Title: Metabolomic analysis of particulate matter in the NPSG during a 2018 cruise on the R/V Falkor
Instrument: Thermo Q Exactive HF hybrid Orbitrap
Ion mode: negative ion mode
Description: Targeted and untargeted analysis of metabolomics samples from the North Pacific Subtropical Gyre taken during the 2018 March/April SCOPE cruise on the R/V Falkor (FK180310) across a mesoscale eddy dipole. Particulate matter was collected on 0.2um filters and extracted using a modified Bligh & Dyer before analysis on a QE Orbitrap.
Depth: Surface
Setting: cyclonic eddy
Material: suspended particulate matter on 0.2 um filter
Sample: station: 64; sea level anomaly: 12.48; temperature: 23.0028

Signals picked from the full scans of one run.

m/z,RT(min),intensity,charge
229.072,3.78,9.6e4,-
193.071,3.78,7.3e4,-
120.056,3.79,5.3e5,-
82.029,3.79,5.1e5,-
131.035,3.79,4.7e5,-
105.045,3.79,4.7e5,-
123.055,3.79,4.6e5,-
121.051,3.79,4.5e5,-
171.067,3.79,4.3e5,-
136.051,3.79,4.3e5,-
134.035,3.79,4.1e5,-
157.050,3.79,4.1e5,-
130.040,3.79,3.7e5,-
124.051,3.79,3.0e5,-
61.027,3.79,2.8e5,-
133.051,3.79,2.7e5,-
144.056,3.79,2.2e5,-
162.066,3.79,2.0e5,-
93.008,3.79,1.9e5,-
146.071,3.79,1.8e5,-
198.078,3.79,1.6e5,-
172.062,3.79,1.6e5,-
246.930,3.79,1.1e5,-
349.188,3.79,1.1e5,-
60.869,3.81,5.0e5,-
287.150,3.81,1.2e5,-
90.009,3.82,1.8e5,-
111.044,3.82,1.6e5,-
285.135,3.82,1.4e5,-
199.061,3.82,9.8e4,-
61.017,3.84,3.6e5,-
231.124,3.84,1.4e5,-
60.016,3.85,1.3e5,-
205.108,3.87,1.3e5,-
185.118,3.87,1.2e5,-
60.974,3.88,1.9e5,-
203.056,3.88,1.1e5,-
255.087,3.88,1.1e5,-
269.140,3.90,1.0e5,-
151.039,3.90,9.8e4,-
